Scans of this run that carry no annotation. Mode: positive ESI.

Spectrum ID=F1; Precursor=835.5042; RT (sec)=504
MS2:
mz[835.5026] = 999
mz[833.4506] = 30
mz[760.4641] = 30
mz[610.3544] = 30
mz[592.3640] = 66
mz[569.3300] = 74
mz[568.3195] = 251
mz[553.3452] = 70
mz[550.3557] = 29
mz[550.3142] = 34
mz[512.3025] = 115
mz[511.2960] = 429
mz[493.2868] = 35
mz[446.2486] = 28
mz[422.2797] = 88
mz[414.2360] = 93
mz[394.2788] = 90
mz[380.2262] = 38
mz[325.2148] = 37
mz[325.1778] = 63
mz[286.1629] = 109
mz[268.1543] = 61
mz[250.1763] = 26
mz[244.1507] = 57
mz[189.1047] = 43
mz[171.0932] = 27
mz[155.0944] = 102
mz[127.0998] = 46

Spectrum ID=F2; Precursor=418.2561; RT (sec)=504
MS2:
mz[416.2913] = 370
mz[415.2894] = 268
mz[377.2554] = 268
mz[325.1758] = 336
mz[315.2383] = 328
mz[314.2377] = 396
mz[268.1514] = 566
mz[244.1473] = 425
mz[229.1770] = 327
mz[229.1369] = 230
mz[217.1724] = 402
mz[201.1424] = 440
mz[200.1307] = 240
mz[199.1249] = 579
mz[197.1446] = 417
mz[189.1024] = 617
mz[183.1647] = 271
mz[171.1292] = 573
mz[170.1507] = 279
mz[170.0698] = 257
mz[169.1466] = 468
mz[156.0969] = 248
mz[155.0941] = 999
mz[148.0723] = 297
mz[129.1129] = 665
mz[127.0982] = 985
mz[120.0884] = 482
mz[110.0797] = 270

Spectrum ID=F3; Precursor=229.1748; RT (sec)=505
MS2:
mz[229.1741] = 302
mz[211.1343] = 61
mz[209.1098] = 84
mz[185.0826] = 58
mz[184.1354] = 89
mz[184.1208] = 73
mz[184.0849] = 37
mz[183.1262] = 357
mz[182.1173] = 260
mz[181.1107] = 999
mz[179.1343] = 39
mz[171.1015] = 49
mz[165.1521] = 53
mz[163.9327] = 39
mz[156.0790] = 52
mz[153.0912] = 44
mz[152.0863] = 49
mz[149.0850] = 49
mz[139.0545] = 39
mz[138.1192] = 117
mz[138.0702] = 37
mz[137.1184] = 479
mz[135.1043] = 103
mz[125.0788] = 217
mz[117.0808] = 70
mz[116.1184] = 38
mz[116.0810] = 424
mz[97.0725] = 45

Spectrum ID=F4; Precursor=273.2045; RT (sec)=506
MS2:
mz[273.2019] = 150
mz[271.2006] = 91
mz[256.1758] = 27
mz[228.1960] = 203
mz[227.1950] = 999
mz[226.1917] = 20
mz[225.1885] = 36
mz[212.1649] = 20
mz[208.1552] = 21
mz[184.1256] = 25
mz[183.1594] = 25
mz[183.1086] = 27
mz[171.1294] = 21
mz[169.0769] = 23
mz[156.1328] = 22
mz[144.1128] = 78
mz[143.0976] = 33
mz[142.0964] = 354
mz[141.1355] = 22
mz[140.1179] = 154
mz[136.0881] = 45
mz[132.0925] = 26
mz[130.0994] = 75
mz[116.1159] = 110
mz[116.0784] = 31
mz[114.0651] = 70
mz[112.0960] = 56
mz[98.1046] = 233

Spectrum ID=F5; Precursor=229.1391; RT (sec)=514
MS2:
mz[215.1116] = 73
mz[212.1326] = 87
mz[211.1264] = 411
mz[183.1278] = 70
mz[182.1420] = 91
mz[181.1480] = 81
mz[169.1133] = 139
mz[161.1158] = 70
mz[157.1197] = 80
mz[155.1297] = 68
mz[153.1505] = 122
mz[148.9412] = 81
mz[142.1187] = 94
mz[141.1150] = 999
mz[140.0766] = 87
mz[138.1051] = 215
mz[125.0513] = 78
mz[123.0970] = 74
mz[118.9805] = 85
mz[116.0817] = 298
mz[114.0627] = 75
mz[113.1147] = 157
mz[113.0792] = 114
mz[112.0462] = 70
mz[100.0528] = 64
mz[98.9938] = 77
mz[98.1017] = 71
mz[96.0891] = 136

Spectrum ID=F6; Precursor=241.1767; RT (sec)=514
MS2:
mz[241.1732] = 74
mz[227.0980] = 40
mz[197.1458] = 999
mz[197.1136] = 38
mz[195.1642] = 61
mz[195.1112] = 50
mz[194.0908] = 40
mz[187.0820] = 36
mz[182.1122] = 31
mz[182.0581] = 60
mz[177.0359] = 33
mz[167.0469] = 36
mz[155.0956] = 62
mz[154.0650] = 57
mz[151.1365] = 417
mz[151.0683] = 52
mz[149.1140] = 47
mz[149.0902] = 34
mz[141.0766] = 85
mz[134.1065] = 228
mz[134.0878] = 39
mz[133.0939] = 35
mz[132.0891] = 43
mz[130.0770] = 44
mz[124.0622] = 42
mz[109.0839] = 74
mz[107.0642] = 43
mz[105.0781] = 44

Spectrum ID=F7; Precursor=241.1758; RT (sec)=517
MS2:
mz[226.1407] = 37
mz[225.1478] = 148
mz[202.1422] = 36
mz[198.1469] = 55
mz[197.1441] = 999
mz[196.1724] = 64
mz[196.0765] = 36
mz[195.1682] = 257
mz[195.1016] = 65
mz[185.0852] = 39
mz[180.1187] = 41
mz[177.1546] = 39
mz[167.1687] = 75
mz[155.0919] = 194
mz[154.0600] = 70
mz[151.1367] = 567
mz[141.0793] = 199
mz[140.0516] = 59
mz[139.0988] = 57
mz[138.1053] = 35
mz[136.0822] = 36
mz[129.0786] = 187
mz[128.0803] = 38
mz[124.0695] = 35
mz[109.0863] = 177
mz[97.0453] = 46
mz[96.0921] = 37
mz[95.0686] = 67

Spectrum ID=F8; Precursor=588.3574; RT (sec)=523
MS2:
mz[588.3541] = 173
mz[392.2151] = 56
mz[374.2026] = 129
mz[360.2238] = 235
mz[345.2189] = 57
mz[344.2093] = 201
mz[327.2011] = 116
mz[326.1994] = 578
mz[308.1876] = 48
mz[264.1654] = 197
mz[263.1623] = 999
mz[245.1481] = 91
mz[229.1376] = 101
mz[227.1227] = 182
mz[217.1523] = 84
mz[209.1111] = 239
mz[201.1399] = 72
mz[199.1232] = 114
mz[198.1460] = 101
mz[197.1447] = 794
mz[183.1264] = 77
mz[181.1121] = 231
mz[170.1529] = 94
mz[169.1479] = 915
mz[166.0994] = 194
mz[156.0907] = 39
mz[136.0830] = 43
mz[120.0901] = 124

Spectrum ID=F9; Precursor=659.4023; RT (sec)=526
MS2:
mz[659.3939] = 308
mz[588.3541] = 42
mz[492.3005] = 52
mz[491.2874] = 116
mz[360.2239] = 41
mz[346.2117] = 48
mz[345.2130] = 173
mz[344.2126] = 999
mz[316.1888] = 89
mz[298.1696] = 43
mz[294.2094] = 46
mz[247.1534] = 93
mz[245.1474] = 106
mz[229.1657] = 60
mz[229.1360] = 150
mz[228.1205] = 49
mz[227.1203] = 423
mz[217.1530] = 84
mz[213.1122] = 41
mz[201.1443] = 42
mz[199.1251] = 170
mz[197.1470] = 56
mz[183.1589] = 48
mz[183.1260] = 42
mz[169.1120] = 236
mz[155.0954] = 55
mz[141.1147] = 247
mz[120.0911] = 162

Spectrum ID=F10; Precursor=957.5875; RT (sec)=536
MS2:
mz[957.5876] = 39
mz[741.4572] = 22
mz[645.4020] = 67
mz[644.3969] = 200
mz[617.4033] = 32
mz[616.3991] = 116
mz[532.3046] = 39
mz[531.3036] = 112
mz[525.3586] = 28
mz[524.3535] = 82
mz[437.2981] = 22
mz[436.2938] = 100
mz[435.2450] = 57
mz[434.2418] = 231
mz[408.2958] = 32
mz[406.2441] = 68
mz[323.2006] = 49
mz[315.2022] = 158
mz[314.1985] = 999
mz[226.1386] = 153
mz[217.1355] = 74
mz[183.1657] = 32

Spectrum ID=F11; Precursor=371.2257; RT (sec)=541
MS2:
mz[355.1567] = 76
mz[308.1168] = 64
mz[242.1746] = 70
mz[241.0950] = 73
mz[237.1364] = 163
mz[235.0172] = 84
mz[231.0895] = 63
mz[212.0982] = 67
mz[211.1232] = 90
mz[198.1493] = 92
mz[197.1450] = 999
mz[197.1075] = 106
mz[195.1637] = 109
mz[189.1446] = 96
mz[189.0986] = 76
mz[170.0650] = 84
mz[169.1106] = 113
mz[155.0957] = 113
mz[148.1265] = 75
mz[147.1285] = 76
mz[147.0882] = 416
mz[144.0595] = 72
mz[142.0940] = 94
mz[141.1176] = 97
mz[130.0586] = 837
mz[126.0639] = 64
mz[102.0644] = 129
mz[99.0729] = 81

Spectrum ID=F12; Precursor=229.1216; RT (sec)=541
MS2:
mz[214.0765] = 155
mz[213.9664] = 49
mz[213.1177] = 50
mz[212.1265] = 70
mz[199.1596] = 59
mz[183.0907] = 43
mz[182.1523] = 58
mz[182.1159] = 118
mz[181.1149] = 999
mz[172.0429] = 45
mz[168.0872] = 55
mz[167.0690] = 57
mz[155.0887] = 39
mz[154.9539] = 40
mz[154.1184] = 47
mz[153.1105] = 134
mz[145.0901] = 51
mz[139.1423] = 62
mz[136.0732] = 94
mz[130.0005] = 43
mz[125.0820] = 281
mz[119.0345] = 42
mz[118.0786] = 48
mz[114.0988] = 74
mz[113.0463] = 45
mz[109.0854] = 45
mz[104.0607] = 77
mz[98.0665] = 93

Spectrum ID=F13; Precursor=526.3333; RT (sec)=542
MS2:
mz[413.2770] = 52
mz[409.2405] = 85
mz[381.2483] = 188
mz[315.2328] = 51
mz[314.2334] = 320
mz[310.1668] = 340
mz[301.1746] = 56
mz[292.1531] = 268
mz[283.1571] = 65
mz[266.1371] = 104
mz[244.1509] = 85
mz[226.1452] = 59
mz[217.1738] = 121
mz[213.1064] = 67
mz[211.1605] = 61
mz[209.1073] = 53
mz[201.1447] = 70
mz[198.1488] = 67
mz[197.1459] = 392
mz[187.1256] = 55
mz[185.1015] = 75
mz[173.1076] = 59
mz[170.1514] = 72
mz[170.0560] = 65
mz[169.1481] = 999
mz[140.0806] = 74
mz[136.0784] = 75
mz[120.0904] = 53

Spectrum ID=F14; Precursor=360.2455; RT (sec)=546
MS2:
mz[298.1096] = 55
mz[261.1182] = 56
mz[249.1017] = 95
mz[229.1355] = 107
mz[224.0483] = 39
mz[212.1400] = 56
mz[209.1112] = 41
mz[207.0646] = 48
mz[202.1500] = 99
mz[201.1405] = 999
mz[189.0647] = 39
mz[184.1136] = 54
mz[183.1300] = 67
mz[181.0749] = 39
mz[166.1062] = 38
mz[150.0676] = 41
mz[149.0676] = 80
mz[147.0576] = 42
mz[144.0942] = 40
mz[138.1062] = 53
mz[136.0880] = 143
mz[131.0470] = 38
mz[128.1182] = 44
mz[116.0761] = 48
mz[106.0597] = 50
mz[100.0498] = 39
mz[97.0464] = 37
mz[96.0977] = 42

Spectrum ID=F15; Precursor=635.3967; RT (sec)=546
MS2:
mz[617.3851] = 46
mz[428.2959] = 33
mz[427.2905] = 59
mz[419.2660] = 50
mz[391.2697] = 45
mz[362.1947] = 41
mz[348.1031] = 112
mz[322.1998] = 41
mz[315.1996] = 114
mz[314.1979] = 999
mz[296.1843] = 99
mz[296.1044] = 32
mz[294.2073] = 42
mz[279.1518] = 33
mz[272.1883] = 33
mz[268.1830] = 43
mz[263.1283] = 44
mz[217.1364] = 637
mz[211.1620] = 84
mz[209.1118] = 67
mz[197.1465] = 46
mz[195.1296] = 41
mz[183.1621] = 36
mz[181.1127] = 81
mz[167.1336] = 40
mz[136.0717] = 84
mz[130.0582] = 48
mz[98.0678] = 43

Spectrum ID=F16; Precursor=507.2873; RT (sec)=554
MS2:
mz[507.2887] = 128
mz[464.2887] = 75
mz[415.1266] = 79
mz[389.2603] = 90
mz[303.1801] = 77
mz[301.1421] = 99
mz[267.1414] = 173
mz[266.1355] = 87
mz[265.1399] = 999
mz[256.1271] = 113
mz[231.0764] = 126
mz[230.1300] = 75
mz[229.1741] = 90
mz[227.1318] = 86
mz[213.1197] = 77
mz[208.0970] = 109
mz[204.1136] = 89
mz[198.1397] = 94
mz[197.1585] = 139
mz[190.9872] = 84
mz[178.0942] = 75
mz[166.0631] = 106
mz[165.0453] = 74
mz[152.0707] = 117
mz[152.0490] = 93
mz[149.0918] = 75
mz[136.0837] = 178
mz[120.0919] = 77

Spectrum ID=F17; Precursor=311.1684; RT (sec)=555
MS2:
mz[283.1731] = 90
mz[239.1462] = 109
mz[238.1405] = 283
mz[211.1605] = 55
mz[206.1210] = 73
mz[205.1159] = 241
mz[195.0896] = 70
mz[165.1029] = 57
mz[153.0527] = 105
mz[152.0724] = 75
mz[148.0930] = 54
mz[147.0784] = 54
mz[146.0698] = 171
mz[144.0916] = 74
mz[141.0780] = 60
mz[136.0866] = 999
mz[135.0404] = 70
mz[132.0928] = 120
mz[130.0760] = 123
mz[121.0939] = 112
mz[120.0912] = 979
mz[119.0585] = 247
mz[114.0528] = 156
mz[113.0433] = 129
mz[108.0594] = 58
mz[107.0592] = 626
mz[106.0834] = 55
mz[102.0723] = 62

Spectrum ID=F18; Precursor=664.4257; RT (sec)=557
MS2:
mz[622.0813] = 107
mz[348.1083] = 197
mz[326.2369] = 150
mz[326.1671] = 60
mz[323.1860] = 69
mz[322.2046] = 179
mz[321.1628] = 59
mz[261.1870] = 56
mz[252.1199] = 55
mz[251.1684] = 53
mz[246.1723] = 63
mz[245.1515] = 179
mz[244.1494] = 999
mz[240.0965] = 187
mz[230.1334] = 56
mz[229.1763] = 175
mz[227.1209] = 96
mz[226.1399] = 78
mz[209.0767] = 98
mz[201.1398] = 70
mz[197.1438] = 101
mz[189.1044] = 75
mz[183.1288] = 58
mz[170.1511] = 84
mz[169.1467] = 139
mz[156.0915] = 57
mz[147.0900] = 114
mz[136.0746] = 108

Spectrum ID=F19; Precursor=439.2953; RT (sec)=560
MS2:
mz[350.8557] = 69
mz[350.2065] = 64
mz[309.1837] = 71
mz[279.1009] = 79
mz[259.1255] = 88
mz[245.1532] = 114
mz[241.1334] = 57
mz[231.1748] = 69
mz[231.1374] = 56
mz[230.1766] = 158
mz[229.1743] = 999
mz[229.1452] = 74
mz[215.1598] = 268
mz[214.0803] = 58
mz[209.1122] = 67
mz[203.0714] = 58
mz[197.1443] = 157
mz[196.1128] = 59
mz[196.0811] = 62
mz[195.0531] = 88
mz[183.1300] = 216
mz[159.1068] = 63
mz[158.0654] = 59
mz[146.1018] = 56
mz[145.0711] = 71
mz[125.1142] = 56
mz[116.0806] = 122
mz[101.0877] = 72

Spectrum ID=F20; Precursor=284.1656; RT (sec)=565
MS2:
mz[284.1655] = 27
mz[256.1635] = 22
mz[221.1081] = 23
mz[211.1355] = 21
mz[199.0604] = 24
mz[195.2032] = 27
mz[185.0882] = 28
mz[175.1049] = 22
mz[171.0856] = 27
mz[170.1056] = 34
mz[170.0748] = 115
mz[159.1030] = 26
mz[151.0827] = 26
mz[148.1039] = 29
mz[137.0966] = 21
mz[135.0885] = 20
mz[132.0906] = 67
mz[131.0792] = 172
mz[130.1498] = 44
mz[130.0760] = 999
mz[130.0544] = 25
mz[127.0948] = 24
mz[126.1042] = 35
mz[120.0930] = 23
mz[115.1017] = 33
mz[113.0791] = 20
mz[111.0603] = 22

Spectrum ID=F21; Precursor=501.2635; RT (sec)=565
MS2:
mz[352.1737] = 76
mz[327.2105] = 57
mz[273.1459] = 54
mz[264.0992] = 65
mz[261.1170] = 57
mz[260.1245] = 58
mz[259.1168] = 608
mz[241.1061] = 801
mz[225.1429] = 218
mz[215.1544] = 65
mz[213.1056] = 95
mz[199.1211] = 68
mz[198.1520] = 122
mz[197.1475] = 999
mz[185.1410] = 53
mz[178.0930] = 57
mz[168.1089] = 57
mz[167.0988] = 92
mz[167.0765] = 72
mz[160.0528] = 71
mz[156.0909] = 90
mz[155.1295] = 74
mz[148.0726] = 642
mz[141.0730] = 67
mz[140.0840] = 55
mz[130.0600] = 231
mz[120.0917] = 190
mz[102.0616] = 210

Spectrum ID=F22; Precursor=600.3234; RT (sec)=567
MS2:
mz[459.2477] = 83
mz[451.2568] = 119
mz[424.2716] = 117
mz[423.2639] = 302
mz[405.2510] = 78
mz[341.1520] = 83
mz[339.1723] = 165
mz[338.1652] = 999
mz[310.1611] = 217
mz[292.1631] = 82
mz[281.1304] = 91
mz[279.1573] = 325
mz[263.1615] = 408
mz[243.1059] = 242
mz[229.1724] = 441
mz[216.1528] = 157
mz[215.1562] = 552
mz[211.1282] = 94
mz[210.1204] = 125
mz[209.1129] = 575
mz[198.1512] = 88
mz[197.1478] = 879
mz[183.1648] = 103
mz[182.1180] = 77
mz[181.1147] = 277
mz[181.0737] = 99
mz[150.0720] = 198
mz[102.0625] = 491

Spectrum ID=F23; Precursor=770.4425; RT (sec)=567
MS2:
mz[727.3956] = 104
mz[653.3510] = 127
mz[588.3511] = 136
mz[523.2314] = 109
mz[508.2544] = 100
mz[489.2823] = 184
mz[489.2395] = 100
mz[443.2624] = 135
mz[428.2461] = 102
mz[427.2371] = 137
mz[399.2315] = 182
mz[350.1784] = 95
mz[345.2122] = 200
mz[345.1761] = 96
mz[344.2119] = 999
mz[344.1679] = 110
mz[286.1623] = 120
mz[281.1620] = 152
mz[280.1512] = 375
mz[263.1594] = 142
mz[245.1332] = 389
mz[229.1730] = 175
mz[228.1266] = 114
mz[227.1230] = 996
mz[217.1511] = 525
mz[199.1232] = 264
mz[199.0865] = 140
mz[169.1072] = 99

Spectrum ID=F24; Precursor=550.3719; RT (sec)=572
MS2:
mz[548.2911] = 78
mz[408.3067] = 65
mz[348.1056] = 95
mz[348.0530] = 62
mz[327.2397] = 276
mz[326.2375] = 898
mz[323.2152] = 145
mz[322.6684] = 65
mz[322.2062] = 403
mz[313.1584] = 59
mz[301.1883] = 57
mz[295.1524] = 60
mz[287.1255] = 71
mz[239.1617] = 225
mz[238.0890] = 60
mz[230.1797] = 165
mz[229.2182] = 59
mz[229.1734] = 999
mz[225.1445] = 140
mz[211.1672] = 255
mz[197.1439] = 258
mz[185.1572] = 67
mz[184.1650] = 126
mz[183.1660] = 703
mz[174.0618] = 65
mz[167.1338] = 78
mz[136.0723] = 87
mz[116.0831] = 156

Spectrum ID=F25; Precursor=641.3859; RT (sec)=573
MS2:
mz[639.3563] = 59
mz[638.3596] = 45
mz[566.3440] = 78
mz[539.3503] = 65
mz[538.3459] = 174
mz[453.2477] = 140
mz[433.2808] = 166
mz[426.2574] = 60
mz[425.2537] = 177
mz[386.2164] = 49
mz[356.1878] = 79
mz[330.2418] = 279
mz[328.1963] = 101
mz[287.2026] = 52
mz[286.1984] = 403
mz[266.1320] = 88
mz[245.1459] = 181
mz[229.1707] = 134
mz[217.1454] = 156
mz[211.1594] = 195
mz[210.1031] = 44
mz[209.1202] = 64
mz[197.1419] = 45
mz[189.1374] = 94
mz[184.1635] = 144
mz[183.1623] = 999
mz[181.1136] = 83
mz[120.0902] = 164

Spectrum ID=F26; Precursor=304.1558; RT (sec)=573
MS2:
mz[277.1667] = 84
mz[276.1543] = 235
mz[260.1419] = 83
mz[235.1302] = 126
mz[230.1513] = 193
mz[213.1181] = 138
mz[196.1116] = 129
mz[195.1463] = 87
mz[195.1064] = 90
mz[176.0602] = 82
mz[174.0942] = 89
mz[173.0817] = 94
mz[171.1099] = 155
mz[166.0771] = 127
mz[164.1231] = 116
mz[161.0850] = 737
mz[157.0919] = 108
mz[146.0801] = 103
mz[145.0853] = 141
mz[144.0801] = 999
mz[143.0772] = 115
mz[132.0813] = 101
mz[126.0668] = 90
mz[118.0737] = 120
mz[116.0836] = 227
mz[116.0132] = 91
mz[106.0707] = 87
mz[98.0675] = 446

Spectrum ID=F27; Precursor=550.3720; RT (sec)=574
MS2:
mz[516.2934] = 79
mz[409.2120] = 102
mz[405.2184] = 79
mz[329.1783] = 88
mz[327.2309] = 132
mz[326.2374] = 396
mz[322.2057] = 461
mz[287.1257] = 79
mz[265.1319] = 86
mz[239.1595] = 361
mz[238.1137] = 87
mz[230.1833] = 105
mz[229.1758] = 999
mz[226.1394] = 99
mz[225.1341] = 142
mz[225.0674] = 80
mz[216.1509] = 82
mz[211.1602] = 350
mz[208.1019] = 88
mz[197.1459] = 245
mz[187.1031] = 85
mz[184.1670] = 77
mz[184.1179] = 78
mz[184.0803] = 87
mz[183.1657] = 556
mz[146.1139] = 85
mz[136.0972] = 90
mz[116.0826] = 165

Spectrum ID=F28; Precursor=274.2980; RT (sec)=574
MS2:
mz[274.2980] = 999
mz[272.1909] = 8
mz[257.2891] = 29
mz[256.2858] = 172
mz[242.0583] = 8
mz[233.1492] = 11
mz[230.2691] = 28
mz[228.1242] = 9
mz[222.1346] = 9
mz[217.2192] = 12
mz[211.1437] = 10
mz[197.0886] = 8
mz[192.0535] = 10
mz[188.0851] = 7
mz[187.0971] = 8
mz[164.0691] = 10
mz[163.0679] = 10
mz[161.1181] = 11
mz[160.1329] = 10
mz[155.9921] = 8
mz[146.0668] = 9
mz[133.1129] = 10
mz[130.0718] = 14
mz[128.1183] = 16
mz[107.0948] = 8
mz[106.0952] = 80
mz[102.0974] = 27
mz[97.0360] = 15

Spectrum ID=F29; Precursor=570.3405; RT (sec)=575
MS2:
mz[362.2287] = 35
mz[361.2264] = 259
mz[360.2232] = 965
mz[314.2085] = 23
mz[308.1884] = 78
mz[264.1643] = 163
mz[263.1613] = 999
mz[225.1431] = 53
mz[211.1258] = 45
mz[197.1436] = 22
mz[195.1294] = 39
mz[183.1277] = 69
mz[167.1317] = 46
mz[136.0726] = 59
mz[126.0654] = 49

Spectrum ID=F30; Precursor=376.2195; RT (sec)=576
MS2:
mz[332.1872] = 68
mz[319.1620] = 156
mz[265.1345] = 84
mz[259.0704] = 66
mz[240.0877] = 62
mz[231.1363] = 68
mz[229.0524] = 80
mz[223.1693] = 93
mz[209.1358] = 327
mz[206.1067] = 66
mz[201.1374] = 64
mz[184.1387] = 88
mz[183.1299] = 627
mz[181.1539] = 83
mz[175.1266] = 63
mz[174.1036] = 101
mz[170.0781] = 152
mz[166.1012] = 214
mz[162.1461] = 71
mz[149.0747] = 209
mz[148.0937] = 96
mz[137.0824] = 73
mz[135.0927] = 882
mz[132.0242] = 87
mz[128.1206] = 85
mz[121.0941] = 113
mz[120.0905] = 999
mz[102.0636] = 73

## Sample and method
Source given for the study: Colostethus panamansis
Acquired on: maXis
Setting: dorsal skin
Extract: ethyl acetate
Medium: R2A broth
Data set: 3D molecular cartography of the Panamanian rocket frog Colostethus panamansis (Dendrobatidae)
